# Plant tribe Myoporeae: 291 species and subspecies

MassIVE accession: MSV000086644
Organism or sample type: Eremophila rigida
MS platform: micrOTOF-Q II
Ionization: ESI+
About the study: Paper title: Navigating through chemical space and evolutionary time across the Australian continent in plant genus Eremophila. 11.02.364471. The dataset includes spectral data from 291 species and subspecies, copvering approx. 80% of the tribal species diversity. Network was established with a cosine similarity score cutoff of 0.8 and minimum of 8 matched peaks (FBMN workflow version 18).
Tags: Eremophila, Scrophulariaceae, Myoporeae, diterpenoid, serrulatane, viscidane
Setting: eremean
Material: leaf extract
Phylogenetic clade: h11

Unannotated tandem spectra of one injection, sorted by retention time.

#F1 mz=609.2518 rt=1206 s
mass_to_charge = [203.1139, 263.2324, 264.2393, 287.2337, 288.2412, 305.2443, 474.3863, 515.2491, 531.2445, 591.2496, 591.5034, 592.2668]
intensity = [261, 1000, 181, 235, 206, 250, 235, 192, 192, 279, 188, 319]

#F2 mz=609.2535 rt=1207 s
mass_to_charge = [123.1264, 263.2386, 270.2357, 305.2440, 306.2368, 323.2637, 396.3697, 531.2390, 554.1241, 591.3010, 593.4565]
intensity = [248, 1000, 291, 402, 282, 308, 214, 295, 222, 560, 218]

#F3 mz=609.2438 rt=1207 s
mass_to_charge = [263.2330, 267.1457, 287.2404, 305.2349, 323.2670, 329.2518, 577.2172, 591.2544, 592.2698]
intensity = [1000, 470, 863, 554, 631, 310, 548, 804, 500]

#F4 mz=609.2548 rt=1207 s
mass_to_charge = [79.0548, 137.1294, 235.1658, 235.1955, 263.2346, 263.2966, 264.2705, 287.2314, 288.2407, 305.2622, 306.2545, 323.2784, 486.3292, 550.2299, 551.2855, 552.4655, 591.2529]
intensity = [191, 156, 141, 126, 1000, 138, 153, 133, 176, 332, 153, 193, 126, 136, 161, 128, 492]

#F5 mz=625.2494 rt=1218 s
mass_to_charge = [149.1318, 177.1277, 289.2295, 303.2220, 321.2510, 538.2568, 540.3259, 607.2599]
intensity = [500, 959, 694, 766, 704, 1000, 572, 643]

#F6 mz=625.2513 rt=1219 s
mass_to_charge = [151.0999, 233.1576, 538.2602, 566.2513]
intensity = [431, 431, 1000, 454]

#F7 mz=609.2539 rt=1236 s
mass_to_charge = [133.0977, 219.1897, 234.2363, 287.1944, 367.2561, 531.2155, 591.2528, 591.3755, 591.4969, 592.2513, 607.3862]
intensity = [306, 229, 206, 194, 190, 248, 1000, 236, 198, 291, 256]

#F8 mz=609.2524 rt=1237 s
mass_to_charge = [157.0941, 229.1583, 273.2501, 325.2339, 559.2675, 577.2365, 591.2563, 592.2584, 593.3051]
intensity = [129, 117, 119, 143, 138, 183, 1000, 348, 117]

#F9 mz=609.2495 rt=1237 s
mass_to_charge = [239.2130, 287.2410, 413.3860, 507.2358, 511.3891, 531.2430, 549.2295, 550.2580, 555.4061, 559.2576, 560.2308, 591.2562, 592.2576, 592.3494]
intensity = [154, 131, 134, 126, 164, 257, 169, 126, 144, 156, 146, 1000, 534, 242]

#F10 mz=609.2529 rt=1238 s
mass_to_charge = [469.0143, 522.2236, 531.2368, 550.2431, 560.3380, 591.2565, 592.2626]
intensity = [116, 105, 234, 112, 95, 1000, 389]

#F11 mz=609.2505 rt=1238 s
mass_to_charge = [254.1782, 287.2341, 289.2548, 471.1337, 531.2352, 532.2599, 532.3320, 549.2465, 559.2322, 577.2190, 577.2867, 584.4250, 591.2547, 591.4362, 592.2639, 593.2640]
intensity = [72, 78, 61, 64, 232, 59, 59, 86, 77, 81, 79, 62, 1000, 108, 259, 166]

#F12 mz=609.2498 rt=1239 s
mass_to_charge = [285.2083, 459.2148, 487.2283, 503.1279, 531.2383, 531.3243, 532.2385, 549.2520, 550.2433, 557.7480, 559.2401, 560.2332, 591.2542, 591.4887, 592.2557, 592.4183, 593.2637]
intensity = [48, 78, 45, 42, 134, 121, 55, 94, 97, 45, 159, 41, 1000, 48, 174, 43, 94]

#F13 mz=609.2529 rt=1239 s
mass_to_charge = [145.1167, 531.2314, 549.2734, 550.1953, 559.2275, 560.2354, 561.2435, 564.7706, 577.2300, 591.2541, 591.5226, 592.2637, 592.4395, 593.2692, 593.3409]
intensity = [55, 128, 80, 54, 96, 45, 67, 48, 70, 1000, 63, 339, 51, 79, 84]

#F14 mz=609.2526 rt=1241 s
mass_to_charge = [171.1079, 179.0978, 263.3070, 271.2238, 285.2114, 285.2560, 351.2308, 429.9767, 446.2860, 504.2481, 531.2270, 547.9040, 548.2413, 549.2449, 549.2968, 550.2520, 559.2355, 559.3127, 591.2616, 592.2526, 592.4386, 593.2920]
intensity = [55, 56, 58, 52, 67, 61, 53, 51, 57, 54, 118, 58, 56, 90, 120, 71, 133, 51, 1000, 455, 72, 86]

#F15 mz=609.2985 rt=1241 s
mass_to_charge = [513.2456, 531.2350, 532.2374, 543.9015, 549.2473, 559.2316, 569.7896, 591.2537, 592.2601, 593.2524]
intensity = [61, 269, 109, 65, 93, 113, 74, 1000, 303, 90]

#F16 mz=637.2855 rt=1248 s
mass_to_charge = [133.0987, 303.1964, 327.1641, 375.3447, 393.0898, 480.4191, 525.1765, 581.2414, 582.2510, 582.3618, 602.5346]
intensity = [53, 55, 55, 53, 69, 55, 118, 1000, 427, 100, 63]

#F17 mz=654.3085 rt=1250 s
mass_to_charge = [117.0676, 525.1741, 581.2385, 637.3017, 638.3038, 639.2983]
intensity = [41, 95, 230, 1000, 360, 66]

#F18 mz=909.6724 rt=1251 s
mass_to_charge = [205.1557, 249.1832, 409.3465, 410.3567, 411.3424, 437.3418, 437.4196, 438.3388, 438.3979, 438.5003, 439.3460, 455.3497, 456.3549, 513.6812]
intensity = [157, 78, 879, 186, 54, 412, 100, 227, 70, 40, 41, 1000, 410, 49]

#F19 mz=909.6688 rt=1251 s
mass_to_charge = [163.1516, 178.1670, 205.1614, 249.1801, 391.3357, 409.3452, 410.3481, 411.3514, 437.3393, 438.3433, 455.3513, 456.3495, 457.3503]
intensity = [45, 43, 80, 52, 43, 599, 227, 62, 366, 93, 1000, 291, 47]

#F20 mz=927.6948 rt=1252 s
mass_to_charge = [261.2006, 409.3316, 409.4100, 437.3456, 438.3371, 455.3495, 456.3509, 457.3461, 472.3748, 472.4751, 473.3855, 474.3736, 841.2031, 876.6664]
intensity = [52, 140, 77, 283, 81, 1000, 473, 87, 543, 90, 253, 86, 54, 68]

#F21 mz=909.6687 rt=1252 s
mass_to_charge = [177.1604, 203.1792, 205.1590, 249.1808, 391.3276, 409.3447, 410.3454, 411.3637, 437.3387, 438.3438, 455.3503, 456.3538, 457.3564]
intensity = [76, 58, 71, 95, 44, 686, 215, 44, 315, 117, 1000, 304, 49]

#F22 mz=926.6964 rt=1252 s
mass_to_charge = [178.1732, 409.3499, 410.3414, 411.3585, 437.3361, 438.3311, 455.3499, 456.3497, 457.3505, 472.3797, 473.3799, 473.4588, 474.4066, 544.8078, 704.5348, 909.7075, 910.6796]
intensity = [48, 194, 81, 45, 153, 108, 1000, 390, 86, 513, 218, 107, 93, 46, 45, 52, 47]

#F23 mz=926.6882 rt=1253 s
mass_to_charge = [329.0697, 409.3521, 437.3407, 438.3436, 455.3496, 456.3540, 457.3474, 457.3929, 472.3753, 473.3759, 902.7878]
intensity = [43, 123, 156, 51, 1000, 429, 42, 49, 621, 288, 47]

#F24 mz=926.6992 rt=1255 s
mass_to_charge = [205.1698, 409.3404, 410.3455, 411.3763, 437.3491, 455.3484, 456.3500, 457.3557, 472.3730, 473.3813, 909.9583]
intensity = [47, 102, 103, 44, 136, 1000, 312, 50, 506, 251, 40]

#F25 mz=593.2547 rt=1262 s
mass_to_charge = [127.1053, 147.0999, 159.1144, 287.2243, 319.1648, 542.4738, 591.2714]
intensity = [623, 439, 570, 500, 509, 430, 1000]

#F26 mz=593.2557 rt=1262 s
mass_to_charge = [133.1012, 165.1413, 174.0852, 234.2818, 247.1768, 591.2569, 591.4307]
intensity = [470, 436, 436, 271, 287, 1000, 287]

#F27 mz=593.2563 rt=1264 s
mass_to_charge = [123.1142, 287.2743, 316.3383, 480.6657, 533.2531, 591.2507]
intensity = [509, 482, 455, 571, 902, 1000]

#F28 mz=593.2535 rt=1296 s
mass_to_charge = [119.0895, 131.1027, 149.1042, 172.1666, 179.1541, 213.1731, 533.2488, 535.2839, 563.0983]
intensity = [838, 838, 721, 970, 883, 736, 1000, 779, 838]

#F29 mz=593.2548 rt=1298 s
mass_to_charge = [123.1031, 254.1740, 287.2309, 290.2046, 495.5228, 533.2579, 534.2291]
intensity = [161, 238, 158, 161, 170, 1000, 257]

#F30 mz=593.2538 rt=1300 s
mass_to_charge = [133.1003, 213.1833, 229.1965, 351.7263, 533.2557, 534.2223]
intensity = [294, 214, 214, 222, 1000, 246]

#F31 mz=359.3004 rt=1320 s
mass_to_charge = [67.0528, 69.0691, 71.0847, 75.0454, 81.0707, 82.0745, 83.0859, 85.1002, 89.0598, 95.0847, 96.0898, 97.1005, 99.0834, 99.1149, 103.0789, 109.0991, 111.1176, 112.1219, 113.1283, 123.1148, 137.1364, 250.2566, 267.2665, 268.2654, 285.2819, 341.3022, 342.2902]
intensity = [98, 171, 1000, 115, 439, 100, 455, 764, 53, 781, 130, 477, 58, 174, 63, 304, 195, 62, 57, 385, 89, 65, 214, 107, 106, 193, 86]

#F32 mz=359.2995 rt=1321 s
mass_to_charge = [57.0696, 65.0386, 67.0531, 68.0605, 69.0690, 71.0854, 72.0848, 75.0431, 81.0697, 83.0852, 85.1013, 95.0850, 97.1001, 99.1148, 109.1001, 111.0834, 111.1163, 113.1313, 123.1168, 125.1284, 137.1308, 138.1345, 181.1628, 207.2014, 249.2585, 267.2647, 268.2795, 285.2804, 341.3010, 342.2991]
intensity = [50, 41, 198, 52, 257, 806, 99, 72, 454, 333, 981, 1000, 258, 189, 425, 65, 135, 115, 252, 74, 148, 54, 40, 59, 59, 238, 53, 79, 238, 50]

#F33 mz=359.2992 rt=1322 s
mass_to_charge = [57.0697, 58.0735, 67.0549, 69.0687, 71.0853, 81.0687, 82.0717, 83.0857, 85.0993, 86.1013, 95.0856, 96.0859, 97.1012, 99.1195, 103.0776, 109.1010, 110.1044, 111.1172, 113.1314, 123.1150, 127.1488, 137.1346, 151.1473, 249.2538, 267.2664, 268.2760, 285.2681, 285.2996, 341.3058, 342.3054]
intensity = [44, 66, 146, 151, 1000, 425, 41, 229, 926, 55, 834, 45, 314, 111, 44, 314, 41, 150, 56, 191, 49, 116, 50, 101, 214, 67, 62, 54, 179, 42]

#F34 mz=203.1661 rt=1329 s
mass_to_charge = [67.0531, 69.0702, 77.0359, 79.0551, 81.0692, 82.0766, 91.0561, 93.0683, 95.0854, 105.0706, 107.0844, 109.1020, 119.0868, 121.1023, 122.1108, 123.1189, 123.1552, 133.1024, 135.1173, 145.1011, 147.1173, 148.1176, 161.1290, 175.1435]
intensity = [432, 91, 115, 169, 300, 54, 214, 408, 1000, 569, 355, 415, 559, 314, 53, 107, 62, 328, 53, 59, 527, 155, 154, 78]

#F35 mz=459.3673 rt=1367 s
mass_to_charge = [69.0749, 81.0716, 83.0846, 107.0514, 108.0500, 109.0989, 119.0996, 133.1084, 135.0833, 137.1295, 147.0795, 149.0967, 150.0984, 151.0908, 161.1336, 162.1349, 163.1484, 173.1490, 174.1444, 185.1340, 189.1614, 205.1537, 211.1765, 217.1906, 219.1748, 220.1744, 231.1735, 245.2104, 269.2225, 287.2375, 305.0967, 305.2426]
intensity = [67, 120, 226, 642, 142, 62, 68, 50, 55, 69, 84, 1000, 98, 47, 67, 108, 60, 201, 54, 44, 72, 47, 58, 59, 118, 64, 63, 45, 89, 281, 46, 90]

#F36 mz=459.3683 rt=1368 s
mass_to_charge = [81.0694, 83.0852, 97.0992, 107.0490, 109.0982, 121.1023, 137.1401, 147.0786, 149.0954, 150.1009, 155.1444, 161.1327, 163.1357, 173.1489, 175.1442, 203.1603, 217.1923, 219.1749, 243.2012, 245.2238, 270.2352, 287.2318, 288.2340, 305.2476]
intensity = [63, 167, 56, 551, 52, 46, 46, 61, 1000, 119, 52, 110, 40, 175, 41, 44, 40, 45, 42, 57, 42, 172, 49, 72]

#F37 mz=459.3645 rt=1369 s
mass_to_charge = [69.0681, 81.0687, 83.0856, 95.0921, 107.0495, 108.0499, 119.0870, 137.1290, 139.1516, 147.0798, 147.1138, 149.0943, 150.1017, 159.1144, 161.1341, 173.1519, 175.1469, 187.1576, 191.1920, 219.1697, 231.1914, 245.2247, 259.2348, 269.2163, 270.2184, 287.2325, 305.2449, 305.2933, 459.3698]
intensity = [65, 48, 235, 42, 529, 61, 78, 55, 61, 56, 43, 1000, 144, 52, 42, 160, 59, 48, 42, 56, 46, 42, 47, 57, 51, 189, 45, 41, 129]

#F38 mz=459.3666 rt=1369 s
mass_to_charge = [69.0689, 81.0688, 83.0860, 95.0862, 107.0483, 137.1317, 149.0946, 150.0997, 161.1298, 173.1505, 201.1686, 211.1655, 219.1682, 245.2179, 269.2269, 287.2349, 305.2411]
intensity = [54, 83, 150, 75, 629, 72, 1000, 86, 66, 62, 42, 49, 82, 44, 62, 159, 109]

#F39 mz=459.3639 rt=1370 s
mass_to_charge = [69.0706, 81.0703, 83.0859, 95.0854, 107.0497, 108.0502, 137.1306, 139.1468, 149.0963, 150.0978, 161.1320, 173.1501, 219.1689, 245.2312, 259.2395, 269.2192, 287.2371, 287.2864, 288.2386, 305.2520]
intensity = [68, 77, 121, 57, 541, 62, 51, 45, 1000, 115, 58, 107, 42, 47, 46, 57, 188, 77, 50, 59]

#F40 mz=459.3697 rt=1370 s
mass_to_charge = [83.0865, 84.0902, 95.0829, 107.0477, 108.0543, 149.0952, 150.1021, 161.1328, 173.1602, 217.1781, 269.2284, 270.2321, 287.2368, 305.2348, 459.3726]
intensity = [149, 45, 46, 491, 53, 1000, 74, 66, 97, 48, 55, 44, 174, 87, 124]
